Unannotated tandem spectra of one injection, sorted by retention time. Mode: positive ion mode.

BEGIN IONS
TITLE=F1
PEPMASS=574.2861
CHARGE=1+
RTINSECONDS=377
216.125 100
360.158 60
122.969 19
158.993 18
114.880 6
242.095 6
386.072 5
84.086 5
534.535 5
144.887 4
319.908 4
423.837 4
346.207 4
176.014 4
399.350 4
433.279 4
260.879 4
438.141 3
226.846 3
243.935 3
458.440 3
406.792 3
216.989 3
362.761 3
369.891 3
386.383 3
299.309 2
393.933 2
318.358 2
324.924 2
202.206 2
516.432 2
142.005 2
269.959 2
209.885 2
556.335 2
END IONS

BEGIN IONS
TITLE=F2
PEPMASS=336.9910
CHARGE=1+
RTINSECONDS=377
81.007 100
64.972 68
142.111 52
268.910 46
230.872 45
143.016 38
82.946 36
90.961 36
214.992 31
102.061 30
123.113 30
188.886 29
231.224 24
271.015 22
201.018 22
202.198 18
88.042 16
132.902 15
208.916 14
193.087 14
219.042 14
201.866 12
83.958 12
308.932 11
241.078 11
235.127 10
251.105 10
57.999 9
99.067 9
87.017 9
140.841 8
185.175 8
264.086 8
319.216 8
220.805 8
249.084 8
END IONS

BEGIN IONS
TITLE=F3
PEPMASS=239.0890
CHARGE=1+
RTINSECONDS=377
222.100 100
98.966 59
116.964 55
91.012 49
158.021 31
213.970 31
174.034 29
155.949 27
85.926 24
73.085 23
126.003 22
212.023 16
107.055 14
80.934 14
89.085 12
104.988 12
83.023 11
102.980 11
58.963 11
74.060 10
195.183 9
217.040 9
167.983 9
95.108 8
123.100 8
88.026 8
142.087 8
135.169 8
165.978 7
145.185 7
139.937 6
119.980 6
80.045 6
92.080 6
230.025 5
97.049 5
END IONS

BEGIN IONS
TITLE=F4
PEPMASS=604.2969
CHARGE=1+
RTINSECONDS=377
568.426 100
604.305 99
360.199 74
216.067 73
246.066 59
390.174 55
123.136 40
464.145 18
144.969 16
102.078 15
508.469 14
159.057 14
227.018 13
503.772 12
189.129 12
257.052 11
486.219 10
176.077 9
589.614 8
315.861 8
298.238 7
578.344 6
259.951 6
442.125 6
404.348 6
320.000 6
442.431 5
421.766 5
86.012 5
504.197 5
382.315 5
284.967 5
256.071 5
447.816 5
341.654 5
427.080 5
END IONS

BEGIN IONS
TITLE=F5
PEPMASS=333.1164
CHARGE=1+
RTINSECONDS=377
135.019 100
80.907 96
196.931 60
216.104 48
166.895 44
202.150 42
142.987 41
265.044 36
91.011 35
188.921 34
123.166 28
208.968 26
274.910 22
99.023 21
203.058 20
158.908 20
287.026 19
128.970 18
144.953 18
82.973 16
314.839 12
273.246 11
184.925 11
315.172 10
255.093 10
204.878 10
163.001 10
253.065 10
219.233 9
291.071 9
272.820 9
217.053 9
218.803 9
304.725 9
237.058 9
192.047 9
END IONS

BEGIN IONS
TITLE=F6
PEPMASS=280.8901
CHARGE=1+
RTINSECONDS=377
267.036 100
144.953 80
82.883 78
90.990 65
174.981 45
264.971 39
72.958 32
235.039 26
212.964 23
56.947 20
220.899 19
223.120 16
149.897 14
151.046 14
262.917 13
162.948 13
123.103 12
229.129 12
245.132 12
95.105 11
149.069 11
134.950 11
221.214 11
226.899 10
186.994 10
88.015 10
198.977 10
252.862 9
217.172 9
265.299 9
105.038 8
89.057 8
157.935 8
268.918 8
97.058 7
159.003 7
END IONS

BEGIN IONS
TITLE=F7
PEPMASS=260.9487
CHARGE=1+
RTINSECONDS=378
80.951 100
134.986 85
243.122 19
158.850 14
82.953 14
219.160 13
160.009 13
161.027 9
217.023 9
90.908 9
149.014 8
202.919 8
203.253 8
62.949 8
195.032 7
56.970 7
200.988 6
114.124 6
141.927 6
144.822 6
177.121 6
166.879 5
105.051 5
220.941 5
187.139 5
120.947 5
133.045 5
98.901 5
123.087 5
181.080 5
108.994 4
107.032 4
216.072 4
232.903 4
243.760 4
215.032 4
END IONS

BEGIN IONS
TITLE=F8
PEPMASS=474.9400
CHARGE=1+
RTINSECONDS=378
134.966 100
270.954 66
227.006 34
158.919 27
338.911 25
216.059 24
90.923 20
217.050 17
292.924 17
261.127 17
260.011 14
288.861 12
242.927 11
360.845 10
240.792 9
406.905 9
203.010 9
123.009 9
124.092 8
219.046 7
210.982 7
82.875 7
80.881 6
220.750 6
310.963 6
374.995 6
102.108 5
308.928 5
280.746 5
300.800 4
183.992 4
253.005 4
353.257 4
104.927 4
73.023 4
417.156 4
END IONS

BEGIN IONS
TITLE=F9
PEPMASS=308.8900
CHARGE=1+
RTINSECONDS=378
104.913 100
91.037 70
58.900 59
240.892 47
172.931 26
249.025 12
81.036 11
202.084 11
258.900 10
117.124 10
190.960 10
158.977 8
222.864 6
56.963 6
120.111 6
216.059 6
253.034 5
168.950 5
212.928 5
221.048 4
230.867 4
135.005 4
82.888 3
232.130 3
207.187 3
163.032 3
143.039 3
121.010 3
69.090 3
245.030 3
249.934 3
233.139 3
170.975 3
189.064 3
63.002 3
101.024 3
END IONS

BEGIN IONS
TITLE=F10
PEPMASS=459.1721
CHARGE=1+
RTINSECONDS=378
216.122 100
246.177 88
360.119 38
123.142 36
159.038 17
320.120 14
225.010 7
145.068 6
175.988 5
189.023 5
221.118 5
240.036 5
242.173 5
300.213 5
80.972 4
239.116 4
115.053 4
272.111 4
225.934 4
166.996 4
84.013 3
148.989 3
206.049 3
184.101 3
222.128 3
202.016 2
168.029 2
299.261 2
298.136 2
370.107 2
285.257 2
149.959 2
144.042 2
91.018 2
328.024 2
404.146 1
END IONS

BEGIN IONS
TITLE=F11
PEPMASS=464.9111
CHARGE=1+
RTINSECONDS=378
134.960 100
270.882 50
80.896 38
216.800 30
328.875 25
260.898 20
230.937 17
329.358 16
90.974 16
361.026 15
102.079 14
347.038 12
397.073 10
288.879 9
350.759 9
406.970 9
217.115 9
362.128 9
226.945 9
338.930 8
299.098 8
192.956 8
432.079 8
292.759 7
324.145 7
201.900 7
104.989 7
285.318 7
215.988 7
218.927 7
243.219 6
220.834 6
340.798 6
201.113 6
308.120 6
351.179 6
END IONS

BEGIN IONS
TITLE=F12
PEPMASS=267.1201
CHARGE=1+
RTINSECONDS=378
84.963 100
80.937 100
244.143 75
82.924 62
249.082 44
98.960 43
123.026 34
188.881 32
225.112 29
90.948 29
198.952 27
141.009 25
109.071 23
217.059 22
95.046 22
68.982 21
105.104 19
102.996 18
125.037 17
231.184 17
178.921 16
144.966 16
209.121 16
206.884 15
129.957 15
88.979 14
133.091 14
136.865 14
213.122 13
148.946 13
190.016 13
147.172 13
168.952 12
153.892 12
225.978 12
73.960 12
END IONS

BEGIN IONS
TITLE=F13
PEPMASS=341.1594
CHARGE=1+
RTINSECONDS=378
91.073 100
99.087 89
72.972 81
324.965 34
272.930 21
54.947 13
80.978 8
204.977 7
244.823 6
56.986 5
160.872 5
220.962 5
146.885 5
83.119 4
140.064 4
144.962 3
238.975 3
282.857 3
92.993 3
71.104 3
74.873 3
281.125 3
203.155 3
269.035 3
190.979 2
224.942 2
184.814 2
58.041 2
202.174 2
123.095 2
164.985 2
197.088 2
242.932 2
85.114 2
242.126 2
323.293 2
END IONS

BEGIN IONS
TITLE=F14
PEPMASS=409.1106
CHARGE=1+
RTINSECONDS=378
228.981 100
271.056 47
247.081 19
90.934 16
80.944 16
272.726 15
204.923 13
349.131 12
341.093 11
158.936 10
202.120 10
102.098 9
123.016 8
193.152 8
82.907 7
295.060 7
220.944 7
142.926 7
289.166 6
273.138 6
327.950 6
282.889 6
350.773 6
222.767 5
245.042 5
234.239 5
85.047 5
328.338 5
278.882 5
216.132 5
313.261 5
290.999 4
230.967 4
232.956 4
191.057 4
166.900 4
END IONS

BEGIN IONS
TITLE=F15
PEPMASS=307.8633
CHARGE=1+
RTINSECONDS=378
258.840 100
90.977 96
213.928 77
241.078 35
250.011 26
257.767 23
276.166 20
81.010 17
56.969 15
235.999 13
170.867 12
101.006 12
122.978 12
202.073 11
64.962 10
246.181 10
158.095 10
284.172 8
206.153 8
92.059 7
197.942 7
279.965 6
165.874 6
231.203 6
203.002 6
149.955 6
73.017 6
117.024 5
89.037 5
124.156 5
265.905 5
263.924 5
266.790 5
94.944 5
59.005 5
128.108 5
END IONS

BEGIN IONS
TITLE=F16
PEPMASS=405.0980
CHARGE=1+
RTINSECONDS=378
104.982 100
230.946 99
80.875 87
135.022 69
90.945 62
268.888 55
142.960 53
216.901 52
163.970 44
64.890 44
200.859 43
165.045 42
224.979 42
148.980 28
82.904 27
337.088 26
226.901 25
117.028 24
289.066 23
209.001 23
158.873 21
123.077 19
270.791 19
220.907 17
210.858 17
242.872 16
188.922 15
387.008 13
308.785 13
346.703 13
202.072 13
56.982 12
336.746 12
298.828 11
218.829 11
133.086 11
END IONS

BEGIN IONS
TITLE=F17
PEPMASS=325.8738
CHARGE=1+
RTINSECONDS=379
257.769 100
258.716 87
90.909 76
58.921 65
202.251 57
263.969 49
236.018 49
81.012 47
298.111 47
276.025 46
241.865 45
247.938 45
213.873 44
107.913 41
199.933 40
241.018 40
210.037 40
82.894 38
230.814 37
142.136 35
266.000 31
238.040 28
102.056 27
175.155 27
117.090 25
243.908 25
140.997 24
98.917 22
176.008 21
163.953 19
182.960 19
287.998 19
307.708 19
281.930 18
199.232 18
279.776 17
END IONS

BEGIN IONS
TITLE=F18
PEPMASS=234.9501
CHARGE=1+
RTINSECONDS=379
179.040 100
56.939 97
101.988 16
86.091 13
81.068 7
133.064 6
95.120 6
100.979 5
109.118 5
177.032 5
175.170 5
216.993 5
98.996 4
90.968 4
84.969 3
68.965 3
161.184 3
163.046 3
121.038 3
218.019 3
58.944 3
147.040 2
188.867 2
83.014 2
191.126 2
159.135 2
105.023 2
129.049 2
112.069 2
83.907 2
62.019 2
67.019 2
151.041 2
174.070 2
71.094 2
206.991 2
END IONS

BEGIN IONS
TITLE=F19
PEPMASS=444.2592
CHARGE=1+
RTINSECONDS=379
203.097 100
185.172 32
139.146 13
71.089 12
239.119 7
56.916 6
86.119 6
240.138 5
222.036 5
123.110 5
221.013 5
149.077 4
315.258 3
216.130 3
356.075 3
158.964 2
167.141 2
300.043 2
322.070 2
102.041 2
202.184 1
80.887 1
90.996 1
150.035 1
97.072 1
346.080 1
157.139 1
299.008 1
142.984 1
168.040 1
145.105 1
END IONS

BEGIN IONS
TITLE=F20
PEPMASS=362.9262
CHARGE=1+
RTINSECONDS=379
91.040 100
158.924 62
226.932 11
149.013 3
80.912 1
56.977 1
END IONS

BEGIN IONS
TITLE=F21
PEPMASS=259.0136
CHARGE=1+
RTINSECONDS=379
215.032 100
159.045 87
212.970 35
190.937 33
166.927 33
129.041 26
183.042 24
185.017 21
156.917 21
86.120 20
141.974 18
80.925 15
101.106 14
129.918 12
140.962 11
137.009 9
230.874 9
88.034 8
138.895 8
241.015 7
217.006 7
157.860 7
113.956 6
102.002 6
57.906 6
111.016 6
155.104 6
169.017 5
203.124 5
99.032 5
213.966 5
174.783 5
175.153 5
199.087 5
165.064 5
128.047 5
END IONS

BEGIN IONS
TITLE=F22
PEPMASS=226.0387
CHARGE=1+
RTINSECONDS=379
54.935 100
104.959 84
81.035 39
79.008 14
117.022 8
147.065 8
95.036 4
68.995 4
99.040 3
209.038 3
62.980 2
56.907 2
165.026 2
83.066 2
97.101 2
123.093 2
207.122 2
197.105 2
107.074 1
134.841 1
179.043 1
91.015 1
169.208 1
125.006 1
137.147 1
END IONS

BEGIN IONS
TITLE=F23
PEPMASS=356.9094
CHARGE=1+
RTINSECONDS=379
90.919 100
220.944 99
216.173 61
143.155 57
123.151 49
250.054 40
288.895 31
202.080 29
159.041 24
80.980 21
286.848 13
298.879 12
184.044 11
99.001 10
324.258 9
73.019 9
243.001 9
84.049 9
233.990 8
230.872 7
114.976 7
270.916 7
140.104 7
102.099 7
104.971 6
156.072 6
176.086 5
245.181 5
240.854 5
176.922 5
341.260 4
82.928 4
285.004 4
145.047 4
260.848 4
302.800 4
END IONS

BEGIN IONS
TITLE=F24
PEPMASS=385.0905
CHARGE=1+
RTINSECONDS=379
224.968 100
249.007 41
239.053 41
221.136 36
102.100 26
299.021 24
149.052 20
167.000 17
226.994 16
73.056 16
91.056 15
295.184 14
244.030 13
191.049 11
159.969 10
184.151 10
202.025 8
81.012 8
123.143 7
281.048 6
313.132 5
216.013 5
172.019 5
270.942 5
285.274 5
193.051 5
335.157 4
234.258 4
233.927 4
284.807 4
54.929 3
103.093 3
84.051 3
169.989 3
266.939 3
85.065 2
END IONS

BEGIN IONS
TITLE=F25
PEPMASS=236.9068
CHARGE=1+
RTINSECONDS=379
90.988 100
59.043 34
209.015 23
161.037 20
149.099 19
191.133 19
81.048 18
169.944 18
56.967 17
218.998 17
135.055 17
219.915 16
181.004 15
108.900 14
162.900 14
96.975 14
121.095 12
83.089 12
133.001 11
213.912 11
201.130 11
111.032 11
192.058 10
166.953 10
175.077 10
193.009 9
124.926 9
84.965 9
156.967 9
105.031 8
164.081 8
176.935 8
139.033 8
145.034 8
131.135 8
154.977 8
END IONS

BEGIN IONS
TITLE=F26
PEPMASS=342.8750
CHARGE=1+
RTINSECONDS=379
203.004 100
123.101 31
144.087 28
225.839 28
90.947 25
80.982 21
219.984 21
202.078 15
86.060 14
163.864 14
102.065 11
216.238 10
218.003 9
143.133 9
221.009 9
144.964 7
82.915 6
209.006 6
99.087 6
159.047 6
276.005 6
327.339 5
130.021 5
193.003 5
242.822 4
133.163 4
246.116 4
275.698 4
302.049 4
83.977 4
231.975 4
91.996 4
238.924 4
150.034 4
104.947 4
226.241 4
END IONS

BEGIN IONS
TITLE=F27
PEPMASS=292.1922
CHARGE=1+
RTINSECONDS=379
123.109 100
202.053 89
216.151 73
80.994 71
86.099 61
102.087 58
142.959 41
84.087 38
158.943 28
69.015 27
145.107 27
57.032 27
82.947 27
185.127 27
184.016 23
243.230 23
94.997 22
99.023 22
64.959 18
274.045 14
219.989 13
286.190 13
203.007 12
163.852 12
190.093 11
223.982 11
250.040 11
210.071 11
57.970 11
125.132 10
126.118 9
165.869 9
114.957 9
150.823 9
214.058 8
169.054 8
END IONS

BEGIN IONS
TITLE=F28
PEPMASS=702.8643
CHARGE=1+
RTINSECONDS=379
226.898 100
363.002 17
158.946 12
294.911 10
90.973 8
431.080 6
372.887 4
317.014 3
634.974 3
446.732 2
528.732 2
498.699 2
422.933 2
462.085 2
312.824 2
234.784 2
567.203 2
473.013 2
330.925 2
518.633 2
371.097 2
493.080 2
470.756 2
626.633 2
403.009 2
682.617 1
375.170 1
387.219 1
364.972 1
564.739 1
688.470 1
568.428 1
538.792 1
168.867 1
495.314 1
342.794 1
END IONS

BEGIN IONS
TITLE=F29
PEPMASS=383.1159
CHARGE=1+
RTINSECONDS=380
203.005 100
241.970 87
216.026 34
126.152 28
259.991 25
134.985 21
246.953 12
234.069 10
315.138 8
342.717 8
80.964 8
230.975 7
364.828 7
286.919 6
90.951 5
268.757 5
243.208 5
336.997 5
248.823 4
333.016 4
188.844 4
244.952 4
104.896 3
266.268 3
163.991 3
209.019 3
212.982 3
254.971 3
327.332 3
362.791 3
83.059 3
193.075 3
326.882 3
176.026 3
84.010 3
269.187 2
END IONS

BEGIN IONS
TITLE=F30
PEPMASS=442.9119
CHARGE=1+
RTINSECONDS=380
239.084 100
221.085 62
170.934 54
90.925 53
158.989 40
249.088 26
306.920 21
148.967 17
299.074 17
166.939 17
285.046 14
80.958 13
355.023 12
190.944 12
343.139 11
301.975 10
374.814 9
335.705 9
216.069 9
280.956 8
324.934 7
226.836 7
184.088 7
73.033 6
243.086 6
361.311 5
266.871 5
201.965 5
328.979 5
285.900 5
254.940 5
384.962 5
164.003 5
292.693 4
246.957 4
122.994 4
END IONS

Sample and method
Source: Homo sapiens
Mass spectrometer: Orbitrap Eclipse
Preparation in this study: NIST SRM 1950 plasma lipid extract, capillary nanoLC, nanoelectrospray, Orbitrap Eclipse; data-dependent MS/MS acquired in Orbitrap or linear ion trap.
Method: MS/MS in quadrupole linear ion trap
Material: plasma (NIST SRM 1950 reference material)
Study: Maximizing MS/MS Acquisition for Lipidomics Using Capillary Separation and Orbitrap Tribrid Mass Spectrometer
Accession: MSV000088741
